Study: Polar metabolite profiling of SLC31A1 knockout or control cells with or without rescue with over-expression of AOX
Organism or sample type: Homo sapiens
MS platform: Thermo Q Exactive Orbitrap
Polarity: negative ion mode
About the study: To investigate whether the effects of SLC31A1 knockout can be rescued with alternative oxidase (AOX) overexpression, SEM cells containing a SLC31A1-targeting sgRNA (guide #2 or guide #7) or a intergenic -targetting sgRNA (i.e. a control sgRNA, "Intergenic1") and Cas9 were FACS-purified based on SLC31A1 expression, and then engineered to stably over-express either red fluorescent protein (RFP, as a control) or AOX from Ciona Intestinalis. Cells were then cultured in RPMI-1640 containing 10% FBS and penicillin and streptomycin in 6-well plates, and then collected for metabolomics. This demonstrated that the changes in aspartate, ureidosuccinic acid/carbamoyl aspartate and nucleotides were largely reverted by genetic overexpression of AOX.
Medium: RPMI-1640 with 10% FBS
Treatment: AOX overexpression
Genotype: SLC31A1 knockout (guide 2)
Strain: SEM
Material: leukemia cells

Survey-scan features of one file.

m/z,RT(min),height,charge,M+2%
240.052,2.97,1.2e5,-,-
89.027,2.97,1.1e5,-,-
143.072,2.97,1.1e5,-,-
142.051,2.97,9.8e4,-,-
177.997,2.97,9.7e4,-,-
311.089,2.97,9.2e4,-,-
268.073,2.97,8.6e4,-,-
398.002,2.98,1.8e5,-,-
194.011,2.99,1.4e6,-,-
124.991,2.99,1.3e6,-,-
136.994,2.99,9.2e5,-,-
274.057,2.99,3.5e5,-,-
212.057,2.99,1.2e5,-,-
119.025,2.99,1.0e5,-,-
461.908,3.01,4.5e5,-,-
123.008,3.01,3.7e5,-,-
149.000,3.01,3.7e5,-,-
216.933,3.01,3.4e5,-,-
178.986,3.01,3.4e5,-,-
171.013,3.01,2.3e5,-,-
153.988,3.01,2.2e5,-,-
454.057,3.01,1.1e5,-,-
413.030,3.01,1.0e5,-,-
209.009,3.01,9.2e4,-,-
672.911,3.01,8.3e4,-,-
151.964,3.04,9.1e5,-,-
180.996,3.04,2.8e5,-,-
414.919,3.04,1.7e5,-,-
96.977,3.04,1.3e5,-,-
323.090,3.04,1.1e5,-,-
157.087,3.04,9.2e4,-,-
277.029,3.04,7.8e4,-,-
366.979,3.06,1.1e6,-,-
260.923,3.06,3.8e5,-,-
71.014,3.06,2.8e5,-,-
392.987,3.06,2.6e5,-,-
179.056,3.06,2.3e5,-,-
462.902,3.06,1.8e5,-,-
552.935,3.06,1.4e5,-,-
413.961,3.06,1.4e5,-,-
379.992,3.06,1.2e5,-,-
223.072,3.06,8.8e4,-,-
400.949,3.06,7.6e4,-,-
135.030,3.09,1.2e6,-,-
89.024,3.09,1.1e6,-,-
117.019,3.09,9.3e5,-,-
169.014,3.09,3.1e5,-,-
153.988,3.09,2.9e5,-,-
94.996,3.09,2.5e5,-,-
184.969,3.09,2.4e5,-,-
171.030,3.09,2.4e5,-,-
118.030,3.09,2.2e5,-,-
427.176,3.09,2.0e5,-,-
126.020,3.09,1.7e5,-,-
145.051,3.09,1.3e5,-,-
293.078,3.09,1.2e5,-,-
140.035,3.09,9.8e4,-,-
108.004,3.09,9.0e4,-,-
250.018,3.09,8.9e4,-,-
426.985,3.11,3.9e5,-,-
152.971,3.11,1.2e6,-,-
161.009,3.11,5.3e5,-,-
191.020,3.11,1.4e5,-,-
341.957,3.11,1.2e5,-,-
222.988,3.11,1.2e5,-,-
201.973,3.11,1.1e5,-,-
353.051,3.13,8.3e4,-,-
385.947,3.13,7.9e4,-,-
396.999,3.14,8.8e5,-,-
150.986,3.14,6.0e5,-,-
120.009,3.14,5.2e5,-,-
876.869,3.14,3.1e5,-,-
293.953,3.14,2.9e5,-,-
886.860,3.14,2.9e5,-,-
430.941,3.14,2.7e5,-,-
426.700,3.14,2.5e5,-,-
141.955,3.14,2.0e5,-,-
200.998,3.14,1.9e5,-,-
148.946,3.14,1.6e5,-,-
108.995,3.14,1.5e5,-,-
136.990,3.14,1.5e5,-,-
404.930,3.14,1.3e5,-,-
130.051,3.14,1.2e5,-,-
256.066,3.14,1.2e5,-,-
426.891,3.16,5.2e5,-,-
325.020,3.16,1.1e5,-,-
220.019,3.16,1.4e6,1,-
854.889,3.16,1.2e6,1,46
154.015,3.16,9.0e5,-,-
161.036,3.16,4.4e5,-,-
426.899,3.16,3.4e5,-,-
165.993,3.16,3.0e5,-,-
87.045,3.16,2.8e5,-,-
127.004,3.16,2.7e5,-,-
448.920,3.16,2.5e5,-,-
370.035,3.16,1.3e5,-,-
184.894,3.16,1.3e5,-,-
381.981,3.16,1.2e5,-,-
426.968,3.19,9.7e5,-,-
367.971,3.19,7.0e5,-,-
80.965,3.19,6.9e5,-,-
426.976,3.19,3.2e5,-,-
187.961,3.19,3.0e5,-,-
125.997,3.19,2.7e5,-,-
275.988,3.19,2.4e5,-,-
127.968,3.19,2.3e5,-,-
230.962,3.19,1.6e5,-,-
177.997,3.19,1.3e5,-,-
263.955,3.19,1.2e5,-,-
426.999,3.21,6.7e5,-,-
339.961,3.21,8.8e5,-,-
122.995,3.21,7.4e5,-,-
426.913,3.21,6.3e5,-,-
114.968,3.21,4.9e5,-,-
168.966,3.21,4.6e5,-,-
106.996,3.21,4.3e5,-,-
427.170,3.21,3.4e5,-,-
169.008,3.21,2.5e5,-,-
133.041,3.21,1.9e5,-,-
153.039,3.21,1.9e5,-,-
176.028,3.21,1.4e5,-,-
128.964,3.23,1.3e6,-,-
261.959,3.23,8.3e5,-,-
195.004,3.23,7.6e5,-,-
844.899,3.23,4.4e5,-,-
153.988,3.23,4.2e5,-,-
133.051,3.23,3.2e5,-,-
322.981,3.23,3.0e5,-,-
383.965,3.23,2.3e5,-,-
258.062,3.23,1.6e5,-,-
335.947,3.25,1.8e5,-,-
294.961,3.26,1.4e6,1,-
170.958,3.26,1.2e6,-,-
430.930,3.26,1.1e6,-,-
123.009,3.26,9.2e5,-,-
212.965,3.26,5.4e5,-,-
211.073,3.26,5.3e5,-,-
149.993,3.26,3.6e5,-,-
619.961,3.26,2.7e5,-,-
200.956,3.26,2.7e5,-,-
299.041,3.26,2.2e5,-,-
142.963,3.28,1.3e6,-,-
87.009,3.28,8.3e5,-,-
87.884,3.28,5.6e5,-,-
111.994,3.28,4.9e5,-,-
92.014,3.28,2.5e5,-,-
127.004,3.31,4.1e5,-,-
94.996,3.33,1.1e6,-,-
277.995,3.33,9.4e5,-,-
339.084,3.35,6.6e5,-,-
293.968,3.36,1.3e6,-,-
106.996,3.36,1.2e6,-,-
73.029,3.36,7.0e5,-,-
151.994,3.36,5.8e5,-,-
395.756,3.38,2.4e5,-,-
153.988,3.38,1.1e6,-,-
230.995,3.38,6.8e5,-,-
384.944,3.38,5.8e5,-,-
228.008,3.38,4.5e5,-,-
520.964,3.40,4.7e5,-,-
167.989,3.41,7.9e5,-,-
87.996,3.41,5.0e5,-,-
290.957,3.41,3.4e5,-,-
395.190,3.42,6.6e5,-,-
235.978,3.43,7.3e5,-,-
824.912,3.45,1.2e6,-,-
255.062,3.45,9.3e5,-,-
229.016,3.45,8.0e5,-,-
268.046,3.45,7.1e5,-,-
275.013,3.45,4.6e5,-,-
340.954,3.48,1.1e6,-,-
257.937,3.48,9.1e5,-,-
228.008,3.50,1.1e6,-,-
87.996,3.50,9.4e5,-,-
395.185,3.53,1.3e6,-,-
230.995,3.53,1.2e6,-,-
229.999,3.53,1.1e6,-,-
228.997,3.53,4.8e5,-,-
138.002,3.55,8.6e5,-,-
108.003,3.55,7.7e5,-,-
246.985,3.55,6.6e5,-,-
258.100,3.57,1.0e6,-,-
168.046,3.58,1.3e6,-,-
198.014,3.58,1.0e6,-,-
188.984,3.58,9.5e5,-,-
165.067,3.58,9.1e5,-,-
185.961,3.58,8.9e5,-,-
138.942,3.58,8.4e5,-,-
206.990,3.60,1.0e6,-,-
78.906,3.60,8.6e5,-,-
88.106,3.60,5.5e5,-,-
306.956,3.62,1.3e6,-,-
291.957,3.62,1.5e6,-,-
200.984,3.62,1.3e6,-,-
140.990,3.62,7.5e5,-,-
306.842,3.64,9.1e5,-,-
244.007,3.65,7.6e5,-,-
243.985,3.67,1.4e6,-,-
150.990,3.67,1.0e6,-,-
310.977,3.67,9.4e5,-,-
